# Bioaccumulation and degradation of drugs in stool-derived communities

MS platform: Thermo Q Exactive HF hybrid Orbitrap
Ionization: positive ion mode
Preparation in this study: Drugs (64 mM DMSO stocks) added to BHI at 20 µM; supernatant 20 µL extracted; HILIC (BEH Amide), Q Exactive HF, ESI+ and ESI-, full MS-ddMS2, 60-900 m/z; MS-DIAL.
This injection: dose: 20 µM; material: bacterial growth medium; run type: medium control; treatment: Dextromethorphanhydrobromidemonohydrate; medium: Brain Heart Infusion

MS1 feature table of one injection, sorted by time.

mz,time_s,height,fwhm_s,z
256.645,181,5.5e5,2,-
294.689,181,4.9e5,2,-
459.257,181,4.8e5,2,-
418.205,181,4.5e5,4,-
390.210,181,4.0e5,4,-
448.240,181,4.0e5,2,-
387.713,182,2.2e6,2,2
205.118,182,1.4e6,3,-
551.232,182,1.2e6,2,1
404.227,182,1.2e6,3,2
271.104,182,1.1e6,3,-
526.773,182,8.3e5,2,2
244.124,182,6.8e5,2,-
363.199,182,6.7e5,2,-
618.309,182,6.2e5,3,1
525.315,182,4.8e5,3,1
279.677,182,4.6e5,3,-
803.379,182,4.4e5,2,-
238.155,182,4.2e5,2,-
369.735,182,4.1e5,2,-
487.243,182,4.0e5,2,-
489.225,182,3.9e5,3,-
321.209,182,3.7e5,2,-
389.295,182,3.7e5,4,-
373.683,182,3.4e5,2,-
397.256,182,4.6e6,2,1
290.146,182,4.0e6,2,-
591.294,182,3.9e6,2,2
289.162,182,3.5e6,3,1
201.645,182,1.7e6,3,2
199.132,182,1.7e6,2,2
325.148,182,1.4e6,2,2
295.150,182,1.4e6,3,1
335.193,182,1.3e6,3,1
213.208,182,1.1e6,3,-
332.193,182,1.1e6,3,-
414.217,182,8.3e5,3,2
383.240,182,7.9e5,4,1
402.283,182,7.3e5,3,-
252.169,182,6.9e5,4,-
273.174,182,6.4e5,3,2
489.115,182,6.4e5,2,-
287.177,182,5.5e5,2,-
258.679,182,5.4e5,3,-
272.682,182,5.3e5,3,-
315.688,182,4.6e5,2,-
298.685,182,4.5e5,2,-
307.205,182,4.4e5,2,-
292.164,182,4.4e5,3,-
98.594,182,4.1e5,5,-
434.224,182,3.6e5,2,-
286.685,182,3.5e5,2,-
404.214,182,3.9e6,2,1
266.166,182,1.5e6,3,2
374.276,182,1.3e6,2,-
376.219,182,1.0e6,4,-
391.194,182,7.7e5,2,-
252.163,182,6.9e5,4,2
432.220,182,6.9e5,4,-
319.173,182,6.6e5,2,-
366.213,182,5.7e5,2,-
294.677,182,4.4e5,3,-
433.241,182,4.3e5,2,-
347.168,182,3.7e5,2,-
287.681,182,3.6e5,4,-
517.335,183,3.0e6,2,1
518.266,183,2.1e6,2,2
362.204,183,1.9e6,2,-
146.165,183,1.9e6,3,-
363.188,183,1.4e6,2,1
380.203,183,1.1e6,4,1
187.642,183,1.1e6,3,2
237.164,183,9.7e5,5,2
623.216,183,6.1e5,2,-
410.213,183,5.4e5,4,-
265.674,183,4.9e5,4,-
419.213,183,4.7e5,2,-
309.695,183,3.9e5,2,-
390.198,183,1.4e6,3,-
173.134,183,1.0e6,2,2
238.166,183,7.3e5,3,2
391.182,183,7.2e5,2,-
518.247,183,5.3e5,2,-
551.195,183,5.0e5,2,-
476.711,183,4.7e5,2,-
291.156,183,4.2e5,5,-
389.215,183,4.1e5,2,-
475.324,183,3.6e5,2,-
308.159,183,3.6e5,2,-
301.685,183,3.4e5,6,-
349.172,184,2.2e6,2,1
259.627,184,1.4e6,3,2
377.167,184,6.5e5,3,-
401.896,184,5.8e5,2,3
300.198,184,5.3e5,3,-
401.263,184,4.5e5,3,2
515.263,184,4.3e5,3,2
293.136,184,3.7e5,2,-
491.788,184,1.7e6,3,2
328.194,184,7.8e5,3,3
200.637,184,5.8e5,3,-
156.593,184,5.5e5,3,-
587.310,184,4.6e5,3,2
420.715,185,6.6e5,3,2
373.178,185,4.2e5,3,-
484.781,185,3.9e5,3,2
151.035,185,1.2e6,4,1
380.217,185,7.9e5,3,2
142.590,185,7.3e5,3,-
201.632,185,4.4e5,3,-
84.081,185,1.3e6,2,-
187.629,185,8.3e5,3,2
261.037,185,5.5e5,2,-
173.626,185,4.8e5,3,2
202.635,185,4.1e5,3,-
374.251,185,3.5e5,3,-
166.114,186,1.6e6,3,2
152.111,186,9.7e5,3,-
352.117,186,9.3e5,2,1
346.245,186,6.7e5,3,1
477.773,186,4.9e5,3,2
143.597,186,3.4e5,3,-
188.631,186,3.4e5,3,-
303.214,186,2.4e6,3,1
312.178,186,5.0e5,6,-
216.632,186,4.3e5,3,-
376.256,186,4.1e5,3,-
275.208,187,3.5e6,3,1
412.231,187,4.9e5,3,-
118.065,187,1.5e6,6,-
266.658,187,1.3e6,3,2
532.309,187,5.3e5,3,1
362.240,187,4.1e5,3,-
357.693,188,8.5e5,4,2
322.175,188,5.5e5,5,2
147.113,189,3.2e6,8,-
426.223,189,9.4e5,3,2
380.235,189,3.8e5,3,2
72.081,190,2.1e6,6,-
308.218,190,3.9e5,10,-
390.704,190,1.7e6,4,2
104.071,191,1.3e6,3,-
86.060,191,9.9e5,3,-
116.071,192,2.7e6,4,-
60.045,193,9.9e5,4,-
116.071,194,2.4e6,3,-
104.071,194,1.4e6,8,-
74.097,194,1.2e6,3,-
100.076,194,1.1e6,2,-
129.139,195,4.2e5,16,-
60.045,196,1.1e6,3,-
114.092,196,1.1e6,14,-
116.071,197,2.3e6,9,-
72.081,197,2.2e6,8,-
167.013,197,8.6e5,15,-
125.986,198,1.0e6,15,1
74.097,198,1.4e6,8,-
100.076,198,1.2e6,4,-
86.060,198,1.2e6,8,-
214.080,198,3.5e5,6,-
118.065,199,2.1e6,12,-
72.081,199,2.1e6,2,-
60.045,200,1.1e6,4,1
81.017,200,5.0e5,18,-
426.223,200,7.1e5,8,2
104.071,202,1.3e6,4,-
100.076,202,1.2e6,6,-
74.061,202,6.0e5,17,-
144.066,202,4.4e5,26,-
72.081,202,2.2e6,3,-
141.959,202,1.1e6,40,-
95.049,202,5.8e5,24,-
60.045,203,1.2e6,3,-
61.040,203,8.1e5,12,-
86.060,203,1.2e6,2,-
126.055,203,5.2e5,35,1
116.071,203,2.1e6,5,-
72.081,204,2.2e6,2,-
74.097,205,1.4e6,8,-
60.045,205,1.4e6,10,-
86.060,205,1.2e6,18,-
159.969,206,4.3e5,33,-
72.081,208,2.1e6,2,-
214.099,208,4.7e5,14,-
114.092,208,1.2e6,7,-
214.102,208,3.6e5,31,-
118.065,209,2.3e6,6,-
100.076,209,1.3e6,5,-
72.081,210,2.2e6,2,-
116.071,211,2.2e6,5,-
107.071,211,9.5e5,37,-
72.081,211,1.8e6,2,-
72.081,212,2.2e6,2,-
100.076,213,1.2e6,5,-
61.040,213,1.0e6,3,-
72.081,214,2.0e6,5,-
72.081,215,1.9e6,1,-
74.097,215,9.8e5,3,-
124.087,216,8.4e5,18,-
182.985,216,2.7e6,41,-
61.040,219,9.9e5,4,-
74.097,220,1.2e6,3,-
88.112,220,7.8e5,32,-
680.480,220,3.4e5,9,1
100.076,220,1.1e6,4,-
60.045,220,1.7e6,6,-
61.040,220,1.2e6,4,-
114.092,220,1.1e6,6,-
100.076,221,1.0e6,2,-
494.812,223,3.8e5,13,-
114.092,224,1.0e6,2,-
60.045,225,1.6e6,2,-
86.060,225,7.5e5,5,-
124.087,225,1.1e6,10,1
102.128,227,1.3e6,22,-
84.081,227,8.5e5,3,-
